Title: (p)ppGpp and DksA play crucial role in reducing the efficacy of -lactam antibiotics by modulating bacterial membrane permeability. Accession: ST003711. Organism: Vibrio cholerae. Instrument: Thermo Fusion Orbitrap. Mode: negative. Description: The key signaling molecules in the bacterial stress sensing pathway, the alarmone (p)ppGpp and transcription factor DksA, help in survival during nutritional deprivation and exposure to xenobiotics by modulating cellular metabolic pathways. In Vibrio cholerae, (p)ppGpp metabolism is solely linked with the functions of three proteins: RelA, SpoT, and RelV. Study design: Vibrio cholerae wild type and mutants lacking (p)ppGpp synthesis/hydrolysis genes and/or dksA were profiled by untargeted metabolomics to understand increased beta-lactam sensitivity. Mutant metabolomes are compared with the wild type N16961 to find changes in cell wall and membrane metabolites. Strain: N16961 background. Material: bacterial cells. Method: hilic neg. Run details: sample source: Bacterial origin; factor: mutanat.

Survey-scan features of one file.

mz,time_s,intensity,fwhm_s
360.8227,935,9.4e3,368
506.7480,935,5.1e3,100
326.1108,935,5.0e3,302
108.0202,937,5.5e3,144
143.0712,939,3.6e4,12
101.0242,940,5.1e4,67
280.9274,940,6.0e3,155
78.9588,940,5.6e3,39
136.9414,942,5.5e3,334
286.8901,944,2.0e4,570
202.0263,944,1.2e4,458
110.0246,945,7.6e3,37
402.7555,947,5.4e3,25
83.0249,949,3.0e4,33
127.0147,949,7.6e3,32
526.7690,949,7.2e3,60
434.8647,949,4.8e3,33
532.8421,951,4.8e3,24
98.9667,953,4.8e4,37
141.0304,954,5.0e3,72
490.7741,954,4.9e3,33
566.7697,954,4.8e3,53
670.8379,954,4.7e3,37
362.8201,956,9.3e3,249
129.0556,958,3.9e4,65
564.7900,958,8.7e3,105
111.0086,958,4.9e3,60
372.8127,958,4.7e3,173
522.7794,961,4.9e3,37
322.7441,961,4.8e3,97
482.8442,963,8.7e3,49
85.0293,965,5.3e3,196
221.0668,965,4.9e3,209
127.0011,967,3.5e4,12
185.1183,967,1.6e4,720
296.9189,968,4.9e3,23
484.8420,970,5.2e3,92
134.0471,972,3.6e4,26
524.7716,972,5.7e3,80
434.8648,972,5.0e3,19
129.0555,974,3.6e4,10
202.9874,974,1.3e4,504
470.7897,974,5.1e3,29
556.8865,974,5.0e3,14
290.9358,974,4.9e3,192
410.9100,974,4.7e3,156
299.0067,974,4.7e3,271
532.8421,975,5.0e3,50
129.0304,975,4.9e3,151
232.9756,977,5.5e3,57
330.8982,977,4.9e3,235
127.0011,979,3.6e4,16
426.8776,979,5.0e3,22
143.0712,981,3.8e4,56
115.0399,982,4.3e4,217
506.8887,982,6.2e3,52
490.8574,984,1.3e4,504
87.0198,986,7.1e3,186
116.9723,988,5.5e4,24
412.9574,988,8.4e3,145
468.9239,988,4.8e3,35
218.0065,989,1.1e4,350
588.8346,989,7.1e3,52
173.0818,989,4.8e3,298
98.9667,993,4.5e4,8
187.0975,993,7.5e3,107
670.8375,993,4.9e3,45
174.9924,994,4.0e4,443
234.9759,996,1.1e4,683
396.9799,996,5.0e3,117
134.0471,998,3.3e4,10
111.0450,998,4.7e3,137
490.7742,1000,5.1e3,49
135.0310,1000,4.9e3,75
98.9667,1001,5.4e4,14
172.9578,1005,2.6e4,159
116.9723,1007,5.0e4,9
101.0242,1007,4.9e4,10
115.0399,1007,3.9e4,12
72.0089,1007,6.0e3,73
420.7213,1008,5.8e3,12
159.1025,1010,9.0e3,91
127.0011,1012,3.8e4,27
394.8784,1012,9.2e3,188
304.8562,1012,7.1e3,108
123.0198,1012,5.4e3,16
167.0713,1012,5.1e3,54
75.0086,1015,4.6e4,256
117.0555,1015,9.5e3,237
386.8649,1015,9.5e3,490
257.1985,1015,5.3e3,58
566.7697,1015,4.8e3,78
115.0399,1017,4.0e4,21
192.9586,1017,1.6e4,368
113.0606,1017,5.7e3,56
296.9188,1017,5.0e3,43
116.9723,1019,5.6e4,12
83.0249,1024,3.0e4,80
129.0192,1024,6.0e3,61
134.0470,1026,3.3e4,10
